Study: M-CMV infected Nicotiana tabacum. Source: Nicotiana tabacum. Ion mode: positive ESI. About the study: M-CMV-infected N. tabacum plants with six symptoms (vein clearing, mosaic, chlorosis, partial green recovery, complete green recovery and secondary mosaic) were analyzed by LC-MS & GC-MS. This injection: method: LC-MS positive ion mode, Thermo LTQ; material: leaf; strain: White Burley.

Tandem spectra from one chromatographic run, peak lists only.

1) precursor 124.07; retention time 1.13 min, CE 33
BEGIN PEAKS
peak_mz 123.93 | I 100.00
peak_mz 107.05 | I 1.39
END PEAKS

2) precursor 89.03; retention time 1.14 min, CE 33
BEGIN PEAKS
peak_mz 88.85 | I 100.00
peak_mz 60.85 | I 16.06
END PEAKS

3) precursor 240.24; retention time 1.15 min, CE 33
BEGIN PEAKS
peak_mz 197.11 | I 100.00
peak_mz 198.08 | I 13.93
peak_mz 211.21 | I 10.06
peak_mz 223.12 | I 3.61
peak_mz 133.06 | I 2.46
END PEAKS

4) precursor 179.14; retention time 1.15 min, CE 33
BEGIN PEAKS
peak_mz 148.01 | I 100.00
peak_mz 121.86 | I 11.33
peak_mz 149.08 | I 8.91
peak_mz 162.03 | I 6.49
peak_mz 130.01 | I 5.59
peak_mz 149.98 | I 3.68
peak_mz 133.07 | I 2.94
peak_mz 136.01 | I 2.19
peak_mz 161.02 | I 2.19
END PEAKS

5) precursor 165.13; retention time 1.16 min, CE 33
BEGIN PEAKS
peak_mz 132.93 | I 100.00
peak_mz 107.02 | I 46.14
peak_mz 106.00 | I 19.53
peak_mz 131.95 | I 15.52
peak_mz 130.98 | I 10.97
peak_mz 121.03 | I 8.67
peak_mz 84.01 | I 6.51
peak_mz 84.89 | I 5.51
peak_mz 133.99 | I 5.19
peak_mz 119.92 | I 3.26
peak_mz 94.88 | I 2.02
END PEAKS

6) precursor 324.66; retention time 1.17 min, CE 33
BEGIN PEAKS
peak_mz 163.06 | I 100.00
peak_mz 306.03 | I 92.68
peak_mz 307.03 | I 72.51
peak_mz 111.88 | I 35.01
peak_mz 286.30 | I 20.25
peak_mz 276.48 | I 20.15
peak_mz 296.72 | I 19.15
peak_mz 278.21 | I 14.72
peak_mz 289.29 | I 13.16
peak_mz 291.99 | I 12.25
peak_mz 292.69 | I 10.39
peak_mz 308.24 | I 10.27
peak_mz 164.25 | I 8.47
peak_mz 196.79 | I 8.47
peak_mz 150.16 | I 7.94
peak_mz 279.51 | I 7.45
peak_mz 239.23 | I 7.03
peak_mz 274.76 | I 6.64
peak_mz 271.29 | I 6.11
peak_mz 241.46 | I 5.94
peak_mz 280.32 | I 5.72
peak_mz 227.25 | I 5.69
peak_mz 288.43 | I 5.33
peak_mz 263.05 | I 5.29
peak_mz 205.12 | I 5.15
peak_mz 192.21 | I 5.13
peak_mz 132.09 | I 4.89
peak_mz 250.17 | I 4.79
END PEAKS

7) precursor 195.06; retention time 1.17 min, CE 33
BEGIN PEAKS
peak_mz 177.06 | I 100.00
peak_mz 165.05 | I 31.79
peak_mz 178.06 | I 29.30
peak_mz 121.89 | I 27.93
peak_mz 164.11 | I 21.58
peak_mz 119.97 | I 21.45
peak_mz 146.02 | I 17.09
peak_mz 134.09 | I 13.38
peak_mz 152.07 | I 11.54
peak_mz 162.91 | I 11.36
peak_mz 186.20 | I 9.07
peak_mz 83.94 | I 9.01
peak_mz 135.03 | I 8.76
peak_mz 176.17 | I 6.17
peak_mz 148.17 | I 5.76
peak_mz 162.04 | I 4.84
peak_mz 175.10 | I 4.46
peak_mz 167.04 | I 3.54
peak_mz 136.10 | I 3.48
peak_mz 160.34 | I 3.47
peak_mz 149.08 | I 3.21
peak_mz 147.04 | I 3.06
peak_mz 150.16 | I 2.85
peak_mz 138.07 | I 2.68
peak_mz 166.04 | I 2.43
peak_mz 133.03 | I 2.24
peak_mz 151.13 | I 2.20
peak_mz 137.06 | I 2.17
END PEAKS

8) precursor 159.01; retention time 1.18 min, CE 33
BEGIN PEAKS
peak_mz 159.15 | I 100.00
peak_mz 118.00 | I 3.03
peak_mz 132.02 | I 1.40
peak_mz 141.14 | I 0.79
peak_mz 141.90 | I 0.70
peak_mz 144.09 | I 0.56
END PEAKS

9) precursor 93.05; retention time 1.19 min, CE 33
BEGIN PEAKS
peak_mz 92.88 | I 100.00
peak_mz 74.97 | I 19.64
peak_mz 75.80 | I 4.75
END PEAKS

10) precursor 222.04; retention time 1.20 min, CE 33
BEGIN PEAKS
peak_mz 186.88 | I 100.00
peak_mz 204.88 | I 13.64
peak_mz 204.15 | I 11.96
peak_mz 113.03 | I 9.89
peak_mz 169.02 | I 9.59
peak_mz 203.23 | I 2.97
END PEAKS

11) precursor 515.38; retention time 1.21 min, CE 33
BEGIN PEAKS
peak_mz 341.31 | I 100.00
peak_mz 458.37 | I 66.26
peak_mz 432.28 | I 42.68
peak_mz 469.38 | I 22.17
peak_mz 497.49 | I 19.08
peak_mz 342.28 | I 17.60
peak_mz 459.41 | I 16.20
peak_mz 472.32 | I 15.83
peak_mz 284.17 | I 15.04
peak_mz 297.29 | I 10.39
peak_mz 258.16 | I 10.17
peak_mz 433.43 | I 10.03
peak_mz 473.34 | I 6.16
peak_mz 498.40 | I 5.98
peak_mz 298.31 | I 5.32
peak_mz 484.51 | I 4.93
peak_mz 470.44 | I 3.84
peak_mz 310.30 | I 3.26
peak_mz 285.25 | I 2.88
peak_mz 179.12 | I 2.64
END PEAKS

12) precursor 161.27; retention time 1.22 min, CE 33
BEGIN PEAKS
peak_mz 160.97 | I 100.00
peak_mz 132.98 | I 19.97
peak_mz 131.92 | I 16.09
peak_mz 144.11 | I 5.06
peak_mz 128.08 | I 3.49
peak_mz 142.75 | I 2.64
peak_mz 116.03 | I 2.52
peak_mz 119.09 | I 2.06
peak_mz 99.13 | I 1.94
peak_mz 118.11 | I 1.46
peak_mz 119.87 | I 1.37
peak_mz 101.33 | I 1.07
peak_mz 141.95 | I 1.07
peak_mz 107.89 | I 1.07
peak_mz 133.68 | I 1.07
END PEAKS

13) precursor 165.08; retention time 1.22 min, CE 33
BEGIN PEAKS
peak_mz 133.02 | I 100.00
peak_mz 106.92 | I 43.19
peak_mz 132.14 | I 22.55
peak_mz 105.90 | I 22.28
peak_mz 131.08 | I 12.07
peak_mz 121.05 | I 10.91
peak_mz 84.94 | I 6.13
peak_mz 83.86 | I 5.85
peak_mz 134.06 | I 4.41
peak_mz 120.02 | I 2.89
peak_mz 130.01 | I 2.03
END PEAKS

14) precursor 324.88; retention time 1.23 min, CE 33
BEGIN PEAKS
peak_mz 291.92 | I 100.00
peak_mz 307.06 | I 66.80
peak_mz 163.14 | I 66.26
peak_mz 306.16 | I 27.95
peak_mz 278.03 | I 18.18
peak_mz 120.02 | I 13.89
peak_mz 308.02 | I 12.37
peak_mz 296.13 | I 10.71
peak_mz 288.36 | I 10.68
peak_mz 192.26 | I 8.94
peak_mz 292.90 | I 8.12
peak_mz 315.14 | I 8.04
peak_mz 280.21 | I 7.70
peak_mz 111.89 | I 6.59
peak_mz 315.97 | I 5.76
peak_mz 297.01 | I 5.44
peak_mz 305.40 | I 5.17
peak_mz 250.73 | I 5.05
peak_mz 279.17 | I 5.03
peak_mz 262.07 | I 4.55
peak_mz 221.23 | I 4.53
peak_mz 289.34 | I 4.46
peak_mz 260.15 | I 4.25
peak_mz 226.89 | I 3.90
peak_mz 201.22 | I 3.77
peak_mz 248.28 | I 3.33
peak_mz 266.25 | I 2.94
peak_mz 241.55 | I 2.86
END PEAKS

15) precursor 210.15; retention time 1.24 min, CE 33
BEGIN PEAKS
peak_mz 192.91 | I 100.00
peak_mz 177.90 | I 7.40
peak_mz 174.92 | I 5.41
END PEAKS

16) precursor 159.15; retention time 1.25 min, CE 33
BEGIN PEAKS
peak_mz 158.95 | I 100.00
peak_mz 117.87 | I 3.41
peak_mz 132.12 | I 2.00
peak_mz 141.03 | I 1.49
peak_mz 142.11 | I 0.82
peak_mz 140.06 | I 0.76
peak_mz 104.05 | I 0.64
peak_mz 144.14 | I 0.62
END PEAKS

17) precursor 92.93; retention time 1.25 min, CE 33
BEGIN PEAKS
peak_mz 92.93 | I 100.00
peak_mz 74.93 | I 25.15
peak_mz 56.99 | I 0.66
peak_mz 73.90 | I 0.54
END PEAKS

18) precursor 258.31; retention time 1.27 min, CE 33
BEGIN PEAKS
peak_mz 235.03 | I 100.00
peak_mz 249.30 | I 74.71
peak_mz 235.77 | I 30.32
peak_mz 240.16 | I 6.81
peak_mz 170.99 | I 3.95
peak_mz 128.98 | I 3.18
peak_mz 250.27 | I 3.17
peak_mz 139.02 | I 3.11
peak_mz 234.05 | I 3.11
peak_mz 110.98 | I 2.91
END PEAKS

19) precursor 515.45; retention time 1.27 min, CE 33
BEGIN PEAKS
peak_mz 469.38 | I 100.00
peak_mz 470.43 | I 25.88
peak_mz 341.31 | I 12.47
peak_mz 458.33 | I 11.51
peak_mz 432.29 | I 9.23
peak_mz 497.33 | I 6.41
peak_mz 472.39 | I 3.56
peak_mz 459.30 | I 2.62
peak_mz 433.42 | I 2.34
peak_mz 342.21 | I 2.21
END PEAKS

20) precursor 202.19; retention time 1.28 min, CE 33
BEGIN PEAKS
peak_mz 102.00 | I 100.00
peak_mz 146.08 | I 9.64
peak_mz 61.79 | I 7.62
peak_mz 102.91 | I 2.35
END PEAKS

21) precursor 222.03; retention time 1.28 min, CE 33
BEGIN PEAKS
peak_mz 186.86 | I 100.00
peak_mz 204.93 | I 16.85
peak_mz 169.01 | I 12.06
peak_mz 204.07 | I 8.83
peak_mz 112.93 | I 8.56
END PEAKS

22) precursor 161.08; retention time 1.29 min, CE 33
BEGIN PEAKS
peak_mz 161.11 | I 100.00
peak_mz 144.07 | I 4.43
peak_mz 117.92 | I 3.54
peak_mz 142.96 | I 2.23
peak_mz 146.04 | I 1.80
peak_mz 133.05 | I 1.28
peak_mz 118.95 | I 1.27
peak_mz 130.02 | I 1.20
peak_mz 142.11 | I 1.15
peak_mz 107.05 | I 0.93
peak_mz 131.98 | I 0.74
peak_mz 124.84 | I 0.66
END PEAKS

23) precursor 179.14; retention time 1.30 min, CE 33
BEGIN PEAKS
peak_mz 131.89 | I 100.00
peak_mz 148.09 | I 18.52
peak_mz 132.93 | I 9.80
peak_mz 130.01 | I 6.90
peak_mz 161.02 | I 5.43
peak_mz 162.13 | I 4.87
peak_mz 120.07 | I 3.85
END PEAKS

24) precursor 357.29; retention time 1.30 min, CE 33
BEGIN PEAKS
peak_mz 179.09 | I 100.00
peak_mz 132.04 | I 5.77
peak_mz 180.24 | I 3.10
END PEAKS

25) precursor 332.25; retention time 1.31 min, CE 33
BEGIN PEAKS
peak_mz 314.23 | I 100.00
peak_mz 315.22 | I 12.29
peak_mz 169.98 | I 8.97
peak_mz 152.10 | I 5.70
END PEAKS

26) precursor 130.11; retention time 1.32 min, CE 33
BEGIN PEAKS
peak_mz 83.79 | I 100.00
peak_mz 129.95 | I 60.16
peak_mz 101.95 | I 2.34
END PEAKS

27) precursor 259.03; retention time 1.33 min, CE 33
BEGIN PEAKS
peak_mz 129.87 | I 100.00
END PEAKS

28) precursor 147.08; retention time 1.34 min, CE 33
BEGIN PEAKS
peak_mz 129.86 | I 100.00
peak_mz 105.96 | I 40.04
peak_mz 147.04 | I 36.62
peak_mz 129.03 | I 23.13
peak_mz 119.06 | I 16.72
peak_mz 128.01 | I 12.47
peak_mz 100.95 | I 4.61
peak_mz 118.08 | I 3.08
peak_mz 114.96 | I 2.62
peak_mz 74.02 | I 2.33
peak_mz 120.02 | I 2.07
END PEAKS

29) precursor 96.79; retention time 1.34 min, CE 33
BEGIN PEAKS
peak_mz 96.88 | I 100.00
peak_mz 68.95 | I 0.56
END PEAKS

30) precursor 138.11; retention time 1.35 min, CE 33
BEGIN PEAKS
peak_mz 120.96 | I 100.00
END PEAKS
